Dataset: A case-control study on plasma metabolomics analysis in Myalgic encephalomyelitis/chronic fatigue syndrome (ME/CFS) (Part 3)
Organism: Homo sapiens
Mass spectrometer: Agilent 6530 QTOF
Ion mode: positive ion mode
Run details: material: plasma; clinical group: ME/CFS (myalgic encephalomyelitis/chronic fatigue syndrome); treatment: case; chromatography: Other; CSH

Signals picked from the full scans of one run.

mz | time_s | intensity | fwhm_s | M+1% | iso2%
255.230 | 4 | 3.3e3 | 4 | - | -
140.073 | 5 | 3.2e3 | 4 | - | -
350.292 | 6 | 5.4e3 | 3 | - | -
231.137 | 6 | 2.2e3 | 5 | - | -
246.239 | 7 | 3.1e3 | 8 | - | -
212.195 | 8 | 2.8e3 | 3 | - | -
256.170 | 8 | 2.3e3 | 7 | - | -
330.333 | 11 | 2.4e3 | 3 | - | -
255.232 | 12 | 3.7e3 | 3 | - | -
283.261 | 12 | 3.4e3 | 26 | - | -
130.103 | 12 | 3.4e3 | 8 | - | -
241.218 | 12 | 2.8e3 | 7 | - | -
383.330 | 12 | 2.4e3 | 7 | - | -
350.297 | 13 | 7.1e3 | 3 | - | -
165.111 | 13 | 4.6e3 | 9 | - | -
338.095 | 13 | 2.5e3 | 5 | - | -
383.325 | 14 | 3.3e3 | 16 | - | -
308.206 | 14 | 2.3e3 | 6 | - | -
350.291 | 15 | 7.3e3 | 3 | - | -
272.266 | 15 | 3.5e3 | 4 | - | -
150.105 | 15 | 2.7e3 | 3 | - | -
299.259 | 15 | 2.3e3 | 10 | - | -
214.089 | 16 | 4.6e3 | 12 | - | -
126.101 | 16 | 2.2e3 | 4 | - | -
272.260 | 16 | 3.1e3 | 3 | - | -
123.082 | 16 | 2.9e3 | 2 | - | -
241.222 | 17 | 3.6e3 | 4 | - | -
120.087 | 17 | 2.3e3 | 3 | - | -
250.987 | 18 | 7.7e3 | 13 | - | -
242.122 | 19 | 5.0e3 | 7 | - | -
167.016 | 19 | 3.4e3 | 3 | - | -
135.078 | 19 | 2.3e3 | 3 | - | -
391.283 | 20 | 3.1e3 | 18 | - | -
224.129 | 20 | 3.0e3 | 12 | - | -
145.078 | 20 | 2.7e3 | 4 | - | -
218.121 | 20 | 2.7e3 | 4 | - | -
133.141 | 20 | 2.5e3 | 6 | - | -
276.196 | 20 | 4.0e3 | 18 | 29 | -
140.075 | 20 | 3.2e3 | 11 | - | -
135.083 | 22 | 3.3e3 | 6 | - | -
167.100 | 22 | 3.1e3 | 5 | - | -
255.231 | 22 | 2.9e3 | 2 | - | -
136.069 | 22 | 2.5e3 | 4 | - | -
226.210 | 23 | 3.2e3 | 17 | - | -
125.093 | 24 | 6.3e3 | 6 | - | -
218.123 | 24 | 2.5e3 | 3 | - | -
546.915 | 25 | 2.9e3 | 11 | - | -
242.120 | 26 | 4.8e3 | 5 | - | -
367.151 | 26 | 3.7e3 | 2 | - | -
241.219 | 26 | 3.6e3 | 4 | - | -
219.025 | 26 | 3.1e3 | 2 | - | -
308.204 | 26 | 2.9e3 | 4 | - | -
246.236 | 26 | 2.4e3 | 4 | - | -
144.116 | 26 | 2.2e3 | 5 | - | -
350.252 | 26 | 5.6e3 | 3 | - | -
139.121 | 26 | 4.2e3 | 16 | - | -
246.242 | 26 | 3.1e3 | 17 | - | -
367.265 | 26 | 3.1e3 | 4 | - | -
166.099 | 27 | 8.5e3 | 59 | - | -
150.110 | 27 | 6.1e3 | 2 | - | -
228.109 | 27 | 4.4e3 | 5 | - | -
550.625 | 27 | 2.5e3 | 2 | - | -
344.228 | 27 | 9.6e3 | 3 | - | -
388.253 | 27 | 8.0e3 | 3 | - | -
164.126 | 27 | 4.9e3 | 3 | - | -
283.176 | 27 | 3.4e3 | 2 | - | -
189.057 | 27 | 3.2e3 | 5 | - | -
432.281 | 28 | 5.2e3 | 3 | - | -
255.232 | 28 | 4.1e3 | 7 | - | -
136.065 | 28 | 3.9e3 | 6 | - | -
165.112 | 29 | 1.0e4 | 3 | - | -
170.117 | 29 | 6.3e3 | 3 | - | -
167.014 | 29 | 3.9e3 | 24 | - | -
453.229 | 29 | 3.0e3 | 7 | - | -
338.098 | 29 | 2.5e3 | 6 | - | -
172.132 | 29 | 8.8e3 | 2 | - | -
179.126 | 29 | 7.5e3 | 2 | - | -
169.121 | 29 | 6.1e3 | 4 | - | -
155.108 | 30 | 3.3e3 | 3 | - | -
391.276 | 30 | 2.7e3 | 2 | - | -
286.205 | 30 | 7.5e3 | 3 | - | -
287.183 | 30 | 3.9e3 | 2 | - | -
139.116 | 30 | 3.6e3 | 3 | - | -
167.101 | 30 | 3.4e3 | 15 | - | -
205.187 | 30 | 2.8e3 | 12 | - | -
283.258 | 30 | 2.7e3 | 4 | - | -
275.272 | 31 | 5.5e3 | 7 | - | -
310.204 | 31 | 4.8e3 | 3 | - | -
228.202 | 31 | 3.0e3 | 4 | - | -
140.075 | 31 | 2.5e3 | 5 | - | -
272.260 | 31 | 4.3e3 | 3 | - | -
135.084 | 31 | 3.2e3 | 5 | - | -
272.149 | 31 | 2.7e3 | 4 | - | -
125.093 | 32 | 7.5e3 | 6 | - | -
271.154 | 32 | 4.0e3 | 4 | - | -
138.122 | 32 | 3.9e3 | 6 | - | -
317.279 | 32 | 4.3e3 | 5 | - | -
306.190 | 32 | 3.8e3 | 3 | - | -
312.227 | 33 | 7.6e3 | 3 | - | -
120.091 | 33 | 2.5e3 | 6 | - | -
